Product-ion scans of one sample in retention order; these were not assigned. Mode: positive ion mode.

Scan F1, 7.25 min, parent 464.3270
419.2354[0.066],377.2227[0.088],375.2097[0.068],333.1962[0.198],289.1683[0.112],283.1823[0.118],177.1173[0.343],166.0974[0.063],165.0950[0.388],134.0928[0.067],133.0897[1.000],89.0623[0.926],85.1036[0.268],71.0882[0.181].

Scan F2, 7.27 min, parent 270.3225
270.3233[1.000],251.0842[0.102],207.0592[0.098],183.0863[0.042],181.0435[0.052],163.0311[0.092],161.0688[0.125],158.1580[0.080],148.0561[0.043],95.0866[0.043],85.1047[0.070],71.0886[0.091].

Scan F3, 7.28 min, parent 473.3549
473.3568[1.000],471.3387[0.008],177.1179[0.006],133.0891[0.013],89.0619[0.013].

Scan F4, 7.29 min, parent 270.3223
270.3229[1.000],251.0855[0.135],233.0779[0.052],207.0577[0.127],189.0509[0.053],163.0310[0.122],161.0686[0.057],158.1623[0.089],85.1048[0.079],71.0871[0.096].

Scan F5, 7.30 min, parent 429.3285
429.3295[1.000],427.3109[0.008],406.2703[0.012],277.1028[0.009],251.0889[0.009],233.0756[0.008],207.0591[0.007],189.0477[0.005],165.0957[0.008],133.0892[0.018],89.0619[0.015].

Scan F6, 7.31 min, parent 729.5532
663.4833[0.100],270.3219[0.115],227.2435[0.068],221.1444[0.092],183.2156[0.118],177.1168[0.453],134.0928[0.074],133.0893[1.000],131.0740[0.064],117.0938[0.088],113.1355[0.061],89.0620[0.519],87.0462[0.071],85.1035[0.101].

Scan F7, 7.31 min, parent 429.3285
429.3299[1.000],427.3141[0.007],406.2679[0.012],321.1306[0.009],277.1022[0.021],251.0866[0.014],233.0753[0.012],207.0594[0.007],177.1160[0.005],163.0351[0.005],133.0891[0.019],89.0604[0.022],85.1038[0.008].

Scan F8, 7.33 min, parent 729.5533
663.4821[0.146],271.2702[0.061],270.3217[0.071],227.2441[0.061],221.1444[0.098],183.2151[0.165],177.1167[0.479],134.0935[0.060],133.0891[1.000],127.1513[0.063],117.0934[0.075],113.1357[0.089],89.0620[0.582],85.1036[0.135].

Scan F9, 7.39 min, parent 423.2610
237.0585[0.047],199.0050[0.147],181.9975[0.048],180.9942[1.000],162.9830[0.353],152.9986[0.487],134.9873[0.120],133.0891[0.036],89.0622[0.051].

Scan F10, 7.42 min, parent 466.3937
283.1820[0.140],252.1732[0.046],239.1535[0.076],195.1267[0.082],183.2159[0.055],177.1166[0.251],134.0938[0.071],133.0889[0.905],111.1199[0.042],99.1198[0.059],89.0617[1.000],87.0466[0.040],85.1035[0.225],71.0868[0.115].

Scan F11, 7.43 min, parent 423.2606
239.1543[0.165],199.0055[0.192],195.1291[0.088],181.9977[0.043],180.9943[1.000],177.1169[0.155],162.9828[0.326],152.9989[0.519],151.0999[0.094],134.9873[0.111],133.0892[0.668],89.0620[0.769],85.1028[0.172],71.0878[0.111].

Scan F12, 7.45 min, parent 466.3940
463.3067[0.040],283.1814[0.136],239.1535[0.084],195.1267[0.073],183.2134[0.058],177.1164[0.261],134.0922[0.082],133.0891[1.000],127.1500[0.042],89.0618[0.973],87.0465[0.042],85.1034[0.220],83.0870[0.040],71.0877[0.075].

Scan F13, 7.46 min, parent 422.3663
239.1547[0.175],195.1271[0.117],180.9931[0.115],177.1158[0.153],152.9945[0.059],151.0995[0.055],136.0796[0.082],134.0930[0.091],133.0888[0.797],107.0759[0.052],90.0644[0.057],89.0619[1.000],85.1029[0.223],71.0875[0.135].

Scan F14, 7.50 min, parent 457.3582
457.3583[1.000],455.3564[0.034],438.3536[0.007],437.3508[0.022],400.3199[0.009],399.3169[0.028],247.1753[0.012],233.1596[0.024],229.1633[0.035],215.1478[0.008],208.1832[0.007],207.1788[0.034],189.1684[0.016],135.1207[0.009].

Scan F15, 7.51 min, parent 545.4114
545.4120[1.000],543.3978[0.014],487.3720[0.022].

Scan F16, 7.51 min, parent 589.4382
589.4392[1.000],587.4219[0.020],531.3984[0.009],409.3546[0.014].

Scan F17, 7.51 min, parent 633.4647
633.4666[1.000],631.4522[0.032].

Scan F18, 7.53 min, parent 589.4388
589.4402[1.000],587.4229[0.028],551.3433[0.006],409.3562[0.009].

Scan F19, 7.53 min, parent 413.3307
413.3320[1.000],411.3824[0.005],411.3196[0.016],355.2873[0.015],159.1207[0.007].

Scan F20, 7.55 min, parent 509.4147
507.3736[0.058],507.3467[0.062],465.3872[0.072],443.3370[0.071],327.2126[0.063],283.1819[0.134],183.2137[0.075],177.1160[0.298],149.0622[0.068],142.0300[0.059],133.0888[0.877],89.0613[1.000],85.1025[0.109],71.0876[0.085].

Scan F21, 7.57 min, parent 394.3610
377.3395[0.078],230.1582[0.063],196.1335[0.045],195.1279[0.832],183.2160[0.049],177.1173[0.181],151.0993[0.280],133.0884[0.776],107.0700[0.128],90.0634[0.053],89.0621[1.000],85.1028[0.282],83.0861[0.049].

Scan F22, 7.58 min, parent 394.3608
277.0995[0.043],230.1595[0.058],196.1285[0.074],195.1270[0.772],177.1152[0.058],151.0999[0.124],133.0881[0.792],109.1019[0.046],97.1030[0.055],95.0885[0.047],90.0640[0.043],89.0616[1.000],85.1036[0.174],71.0866[0.135].

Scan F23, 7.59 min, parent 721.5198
721.5201[1.000],719.4980[0.013].

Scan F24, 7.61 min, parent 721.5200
721.5201[1.000],719.4824[0.013],718.4805[0.007].

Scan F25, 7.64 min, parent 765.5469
765.5468[1.000],763.4948[0.009],762.5051[0.006].

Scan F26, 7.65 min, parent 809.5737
809.5736[1.000],807.5604[0.008],806.5813[0.005],806.5319[0.005].

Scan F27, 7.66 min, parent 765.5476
765.5469[1.000],763.5233[0.008].

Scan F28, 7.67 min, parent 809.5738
809.5737[1.000],807.5434[0.010],806.5533[0.012],355.2892[0.007],184.0770[0.006],133.0895[0.006].

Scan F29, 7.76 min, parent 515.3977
515.3987[1.000],513.4815[0.029],513.3763[0.062],512.4741[0.132],512.4119[0.008],512.3378[0.009],475.3287[0.005],458.3627[0.010],457.3579[0.021],151.0779[0.007],142.0293[0.068],135.1190[0.005],131.0854[0.006].

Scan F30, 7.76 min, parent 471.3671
471.3722[1.000],469.3553[0.050],455.3490[0.016],454.3496[0.065],453.3443[0.175],435.3299[0.013],426.3548[0.013],425.3486[0.060],413.3249[0.015],384.3401[0.019],383.3384[0.057],366.2994[0.013],229.1646[0.024],135.1190[0.017].

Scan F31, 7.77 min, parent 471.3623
469.3539[0.226],455.3526[0.088],454.3472[0.421],453.3419[1.000],435.3348[0.053],426.3523[0.061],425.3462[0.291],423.3318[0.063],413.3319[0.097],407.3388[0.053],384.3424[0.152],383.3359[0.297],229.1609[0.094],97.0653[0.058].

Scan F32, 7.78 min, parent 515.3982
515.3979[1.000],513.4793[0.034],513.3831[0.054],513.2845[0.007],512.4762[0.105],512.3499[0.012],482.3200[0.007],457.3652[0.007],142.0289[0.047],135.1181[0.005].

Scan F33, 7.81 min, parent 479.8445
478.3156[0.370],477.4475[0.173],477.3249[0.913],477.2675[0.314],333.1980[0.355],303.2016[0.175],187.1161[0.170],177.1174[0.177],166.0953[0.185],134.0913[0.224],133.0877[1.000],109.1031[0.212],89.0625[0.616],85.1030[0.392].

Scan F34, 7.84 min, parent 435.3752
433.3459[0.342],433.2993[1.000],403.3287[0.339],375.3293[0.349],295.3028[0.276],199.1484[0.250],151.0782[0.454],137.1360[0.263],133.0885[0.464],89.0617[0.881].

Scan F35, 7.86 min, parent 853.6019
853.5999[1.000],851.5448[0.015],850.6248[0.014],850.5802[0.013],850.4847[0.006],849.6030[0.008],177.1136[0.007],133.0886[0.012],89.0608[0.007].

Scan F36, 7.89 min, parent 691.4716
691.4721[1.000],689.9394[0.007],689.4885[0.058],688.4744[0.052],634.4742[0.006],633.4649[0.010],450.3141[0.006],449.3146[0.010],167.0714[0.006],109.1030[0.006].

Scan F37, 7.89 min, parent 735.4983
735.4994[1.000],733.6063[0.007],733.5170[0.057],733.4750[0.045],733.3777[0.005],732.5034[0.062],731.9760[0.009],731.5018[0.013],677.4887[0.016],669.4260[0.007],449.3094[0.006],411.3683[0.006],177.1150[0.006].

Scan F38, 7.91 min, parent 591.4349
591.4423[0.042],589.4373[0.514],429.3799[0.030],413.3759[0.045],412.3722[0.322],411.3692[1.000].

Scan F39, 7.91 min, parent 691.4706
691.4716[1.000],689.4923[0.070],688.4799[0.060],688.4098[0.012],687.9536[0.009],687.4965[0.009],682.4368[0.006],634.4623[0.007],633.4620[0.014],449.3025[0.008],411.3687[0.005],337.1122[0.008],317.2020[0.005],184.0760[0.008].

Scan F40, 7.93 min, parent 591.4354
589.4377[0.942],429.3802[0.035],413.3773[0.044],412.3720[0.325],411.3691[1.000].

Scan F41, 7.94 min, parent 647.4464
647.4449[1.000],645.9190[0.008],645.4516[0.075],644.9182[0.006],644.4535[0.088],644.3547[0.007],643.4506[0.007],590.4320[0.006],589.4422[0.016],545.3683[0.006],337.1105[0.006],263.1835[0.006],221.1192[0.014],184.0751[0.006].

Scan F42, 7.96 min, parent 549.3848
549.3851[1.000],547.4160[0.121],547.3736[0.069],546.4142[0.475],545.4114[0.016],479.3575[0.012],421.2205[0.012].

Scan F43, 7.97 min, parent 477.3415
477.3423[1.000],475.3211[0.051],474.3343[0.020],419.2485[0.014],364.1805[0.031],363.1781[0.138],308.1197[0.019],307.1148[0.156],252.0546[0.016],251.0501[0.148],161.1354[0.010],149.1363[0.012],147.1189[0.013],135.1175[0.010].

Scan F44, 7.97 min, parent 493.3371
493.3377[1.000],491.3992[0.059],491.3399[0.246],490.3986[0.071],476.3984[0.023],468.3172[0.019],467.3149[0.027],451.3217[0.038],450.3097[0.100],449.3073[0.255],441.2167[0.036],429.3521[0.020],363.1797[0.029],155.0143[0.019].

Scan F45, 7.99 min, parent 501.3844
501.3843[1.000],499.3500[0.015].

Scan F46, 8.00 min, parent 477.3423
477.3415[1.000],475.4346[0.026],475.3158[0.160],419.2429[0.050],383.3439[0.025],364.1821[0.068],363.1785[0.250],308.1173[0.032],307.1154[0.227],252.0546[0.054],251.0515[0.378],147.1204[0.037],135.1215[0.028],121.1029[0.023].

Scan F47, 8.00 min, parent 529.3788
529.3792[1.000],527.4928[0.144],527.3991[0.140],527.3555[0.086],526.4881[0.354],526.4144[0.063],526.3558[0.026],319.2288[0.027],233.1191[0.028],217.1078[0.057],133.0871[0.026].

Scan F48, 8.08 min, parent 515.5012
515.5018[1.000],513.3691[0.025],512.3656[0.010],371.3727[0.013],163.1506[0.012],149.1354[0.022],146.1381[0.024],145.1361[0.271],137.1337[0.009],135.1197[0.010],128.1089[0.086],109.1031[0.016],95.0875[0.008],86.0984[0.020].

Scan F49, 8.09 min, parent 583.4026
583.4018[1.000],581.5284[0.018],581.4020[0.044],580.5446[0.019],580.4896[0.014],580.3969[0.021],580.3550[0.021],447.3006[0.012],317.1780[0.013],180.9927[0.020],133.0889[0.018],117.0958[0.013].

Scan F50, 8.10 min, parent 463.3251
463.3251[1.000],461.3303[0.264],461.2511[0.014],460.3656[0.025],443.3553[0.021],403.2904[0.015],377.2424[0.039],359.2386[0.019],293.1406[0.022],119.0866[0.015],95.0877[0.016].

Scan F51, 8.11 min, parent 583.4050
583.4045[1.000],581.4182[0.081],581.3789[0.075],581.3405[0.033],580.4142[0.039],580.3653[0.033],264.0026[0.079],262.9984[0.170],244.9943[0.034],236.0076[0.047],235.0058[0.091],216.9934[0.043],199.0042[0.032],180.9917[0.123].

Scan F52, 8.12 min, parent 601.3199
601.3201[1.000],599.4202[0.143],546.2628[0.039],545.2569[0.159],528.2509[0.055],527.2459[0.156],501.2662[0.056],499.2524[0.153],471.1819[0.087],316.1059[0.063],315.1015[0.391],259.0379[0.184],179.0703[0.140],177.0307[0.042].

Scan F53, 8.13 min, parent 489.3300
489.3300[1.000],487.3695[0.768],486.3564[0.217],471.3470[0.046],441.3423[0.087],423.3344[0.092],341.2842[0.036],211.0985[0.036],133.0818[0.046],121.1039[0.043],95.0875[0.034].

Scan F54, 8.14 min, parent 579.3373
577.4166[0.090],577.3791[0.075],576.4179[0.111],393.1360[0.055],319.0624[0.140],264.0035[0.107],262.9990[1.000],244.9885[0.189],237.0556[0.128],235.0037[0.373],219.0095[0.082],199.0025[0.102],180.9920[0.434],162.9813[0.089].

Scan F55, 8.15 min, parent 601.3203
601.3206[1.000],599.4214[0.066],546.2603[0.045],545.2565[0.172],528.2505[0.037],527.2448[0.175],501.2674[0.048],499.2509[0.111],471.1830[0.100],443.1860[0.038],316.1049[0.067],315.1022[0.374],259.0381[0.160],179.0710[0.146].

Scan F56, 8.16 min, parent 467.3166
467.3170[1.000],465.4418[0.078],465.3344[0.239],464.3271[0.103],453.3446[0.109],428.3668[0.073],411.3326[0.129],206.1299[0.089],205.1272[0.067],166.0975[0.132],165.0925[0.203],133.0869[0.078],121.1040[0.096],89.0602[0.070].

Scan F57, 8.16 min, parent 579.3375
577.4095[0.069],576.4218[0.078],449.1996[0.069],319.0618[0.141],264.0021[0.105],262.9990[1.000],244.9895[0.172],237.0555[0.061],235.0047[0.381],219.0071[0.086],216.9926[0.085],199.0017[0.067],180.9923[0.483],162.9817[0.095].

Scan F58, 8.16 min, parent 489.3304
489.3299[0.341],487.3686[1.000],486.3683[0.629],433.3210[0.035],363.1845[0.041],135.1214[0.038].

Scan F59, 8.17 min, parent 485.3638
485.3639[1.000],483.3914[0.102],482.4178[0.023],482.3435[0.022],482.3098[0.014],482.2584[0.012],443.3205[0.032],423.3350[0.016],93.0724[0.011].

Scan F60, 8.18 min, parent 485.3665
485.3657[1.000],483.8315[0.011],483.3853[0.062],483.3528[0.040],482.4306[0.028],482.3448[0.014],443.3253[0.018].

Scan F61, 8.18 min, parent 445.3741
443.3401[1.000],443.2702[0.084],442.3269[0.112],427.3645[0.070],231.1448[0.054],205.1271[0.109],203.1092[0.079],191.1091[0.109],177.1311[0.065],177.0955[0.047],175.1143[0.078],165.0948[0.294],149.1385[0.047],121.1033[0.077].

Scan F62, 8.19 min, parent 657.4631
657.4639[1.000],655.9299[0.020],655.4426[0.127],654.5131[0.029],654.4525[0.058],654.4023[0.038],653.9382[0.029],613.4790[0.014],529.3857[0.016],133.0902[0.015],115.0775[0.017],103.0426[0.014],89.0598[0.018].

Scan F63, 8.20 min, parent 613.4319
613.4355[1.000],611.8983[0.028],611.5370[0.010],611.4214[0.095],611.0776[0.012],610.9244[0.028],610.4266[0.044],609.9163[0.025],569.3209[0.010],317.1778[0.031],133.0887[0.016],85.1030[0.012].

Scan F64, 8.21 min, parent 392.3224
392.3229[1.000],168.0673[0.756],153.0458[0.054],152.0664[0.083],151.0634[0.277],150.0586[0.168],109.1046[0.050].

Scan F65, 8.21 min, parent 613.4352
613.4343[1.000],611.8992[0.019],611.4290[0.080],611.3915[0.056],611.3303[0.013],610.4260[0.078],610.3287[0.012],609.9170[0.025],317.1750[0.024].

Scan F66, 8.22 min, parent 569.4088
569.4092[1.000],567.8585[0.023],567.3922[0.181],567.3094[0.027],566.5239[0.021],566.3932[0.068],443.3408[0.022],300.1741[0.018],226.9546[0.038],158.9646[0.018],157.1366[0.026],151.1146[0.018],133.0892[0.036].

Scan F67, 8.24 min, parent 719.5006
719.5007[1.000],717.9797[0.031],717.5174[0.208],716.9711[0.070],716.4724[0.166],519.3159[0.013],496.3328[0.013],393.2076[0.013],311.2982[0.033],284.2703[0.016],283.2688[0.017],184.0758[0.024].

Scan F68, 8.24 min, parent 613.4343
613.4336[1.000],611.8900[0.016],611.5446[0.020],611.4219[0.094],610.5132[0.016],610.4124[0.062],609.9207[0.043],317.1729[0.043],315.0942[0.017],179.0672[0.018],147.1207[0.014],133.1032[0.016],133.0886[0.018],117.0961[0.017].

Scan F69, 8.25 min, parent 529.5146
529.5170[1.000],527.3972[0.078],526.3898[0.043],526.3523[0.014],371.3731[0.016],321.2463[0.014],160.1550[0.017],159.1520[0.281],159.1187[0.014],149.1352[0.017],142.1250[0.079],135.1190[0.015],95.0869[0.027],86.0980[0.036].

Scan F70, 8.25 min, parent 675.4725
675.4735[1.000],673.9571[0.015],673.4922[0.144],673.3805[0.014],672.9446[0.063],672.7621[0.008],672.4489[0.070],672.3824[0.009],365.1407[0.010],349.1919[0.014],311.3036[0.008],284.2716[0.010],283.2682[0.010],184.0774[0.009].

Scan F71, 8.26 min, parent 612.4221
612.4236[1.000],610.5386[0.011],610.4196[0.023],609.9159[0.049],609.8694[0.012],609.4181[0.091],609.3685[0.023],608.9017[0.018],577.4771[0.011],317.1784[0.015],313.2018[0.009],284.2723[0.013],283.2682[0.051],133.0891[0.012].

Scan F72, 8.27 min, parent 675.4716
675.4753[1.000],673.9440[0.036],673.4915[0.214],673.3818[0.023],672.9445[0.086],672.4506[0.201],671.9675[0.015],473.3326[0.014],428.3672[0.013],349.1915[0.024],312.3022[0.017],311.2966[0.026],283.2685[0.016],177.1149[0.019].

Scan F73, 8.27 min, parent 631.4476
631.4476[1.000],629.9174[0.011],629.4688[0.100],629.3500[0.008],628.9138[0.030],628.4270[0.044],589.3579[0.009],375.2079[0.006],335.2244[0.008],333.1754[0.007],319.2392[0.008],305.1580[0.007],226.9561[0.009],133.0882[0.008].

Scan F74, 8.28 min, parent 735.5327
735.5316[1.000],734.0142[0.021],733.5054[0.136],732.5240[0.084],732.4264[0.022],184.0763[0.019],133.0892[0.020].

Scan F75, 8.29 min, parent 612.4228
612.4225[1.000],610.4203[0.033],609.9211[0.051],609.8514[0.008],609.4178[0.077],487.3297[0.007],447.3016[0.009],386.3887[0.008],317.1807[0.013],315.0983[0.008],283.2679[0.036],233.1796[0.009],175.1332[0.011],133.0883[0.008].

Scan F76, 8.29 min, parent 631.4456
631.4478[1.000],629.9153[0.014],629.4627[0.186],629.3358[0.013],628.9171[0.052],628.4201[0.100],628.3340[0.011],589.3624[0.020],587.3432[0.016],335.2225[0.012],321.2538[0.012],305.1659[0.012],283.2675[0.010],226.9515[0.018].

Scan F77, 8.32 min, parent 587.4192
587.4190[1.000],585.8911[0.020],585.4377[0.192],584.8928[0.102],584.3951[0.123],583.9141[0.011],558.0281[0.017],519.2711[0.018],441.3172[0.018],411.3659[0.013],317.1855[0.013],315.1593[0.012],261.1362[0.013],171.1541[0.011].

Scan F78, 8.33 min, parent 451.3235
451.3251[1.000],449.3336[0.064],449.2984[0.072],407.3404[0.048],284.2636[0.043],283.2686[0.075].

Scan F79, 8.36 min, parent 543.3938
543.3931[1.000],541.8625[0.053],541.5158[0.152],541.4128[0.258],541.3668[0.144],541.2933[0.033],540.8766[0.073],540.5021[0.202],540.3661[0.195].

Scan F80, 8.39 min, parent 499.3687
499.3680[1.000],497.3868[0.291],497.3270[0.147],497.2810[0.145],496.5726[0.047],496.3961[0.058],496.3425[0.079],437.3406[0.046],226.9556[0.068],158.9653[0.139],90.9785[0.104].

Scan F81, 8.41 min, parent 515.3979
515.3998[1.000],513.4218[0.043],513.3668[0.188],512.4030[0.044],495.3685[0.039],145.1378[0.049],90.9776[0.038].

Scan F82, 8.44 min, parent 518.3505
518.3498[1.000],516.8458[0.104],516.4958[0.119],516.3997[0.199],516.3532[0.296],515.4958[0.159],515.3896[0.444],515.3040[0.048],313.2755[0.068],209.0838[0.065],145.1341[0.055].

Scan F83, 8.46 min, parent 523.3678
523.3655[1.000],521.3525[0.397],520.4597[0.054],520.3727[0.068],507.4568[0.069],506.4426[0.198],313.2760[0.119],309.2850[0.087],211.0967[0.151],209.0829[0.072],203.1839[0.043],184.8936[0.070].

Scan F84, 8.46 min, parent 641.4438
641.4455[1.000],639.9250[0.017],639.5173[0.021],639.4368[0.101],639.3601[0.012],638.9353[0.021],638.5150[0.014],638.4152[0.064],305.1621[0.050],184.0823[0.012],175.1390[0.016],117.0933[0.011].

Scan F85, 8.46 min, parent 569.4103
569.4091[1.000],567.5230[0.018],567.4555[0.060],567.4006[0.068],566.4969[0.027],566.4273[0.021],566.3778[0.035],399.3113[0.031],226.9528[0.067],158.9681[0.032],137.0626[0.019],90.9793[0.033].

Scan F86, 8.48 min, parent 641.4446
641.4451[1.000],639.4421[0.049],638.9359[0.011],638.5508[0.008],638.4179[0.042],638.3660[0.008],472.2674[0.013],306.1638[0.009],305.1597[0.057],227.1312[0.008],186.1253[0.008],175.1338[0.013],117.0940[0.019],91.0567[0.008].

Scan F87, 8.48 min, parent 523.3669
523.3682[1.000],521.3529[0.446],520.4879[0.038],520.4437[0.033],520.3651[0.035],507.4450[0.071],506.4412[0.131],313.2746[0.077],310.2861[0.037],297.2073[0.031],267.1263[0.084],211.0961[0.119],209.0792[0.067],184.8869[0.062].

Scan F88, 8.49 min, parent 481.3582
481.3581[1.000],479.3470[0.090],479.2361[0.039].

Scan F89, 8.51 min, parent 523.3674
523.3674[1.000],521.3511[0.309],520.5881[0.021],520.4544[0.019],506.4436[0.051],504.4234[0.018],488.4286[0.025],355.2761[0.017],313.2743[0.026],267.1212[0.021],252.8833[0.034],211.0975[0.033],209.0793[0.021],184.8899[0.017].

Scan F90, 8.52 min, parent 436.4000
436.3995[1.000],311.2788[0.068],184.8923[0.083],173.1385[0.028].

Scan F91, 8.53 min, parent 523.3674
523.3674[1.000],521.4743[0.027],521.3494[0.190],520.4454[0.017],520.3759[0.026],506.4469[0.043],267.1230[0.021],252.8818[0.030],184.8899[0.035],184.0770[0.023].

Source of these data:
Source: Homo sapiens
Mass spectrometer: impact
Preparation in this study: C18 reversed-phase UHPLC on a Bruker Maxis Impact, positive polarity LC-MS/MS. Solvent blanks, standard mixes and swab blanks run alongside samples.
This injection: method: C18 RP-UHPLC, positive mode, Bruker Maxis Impact; material: Urine
Dataset: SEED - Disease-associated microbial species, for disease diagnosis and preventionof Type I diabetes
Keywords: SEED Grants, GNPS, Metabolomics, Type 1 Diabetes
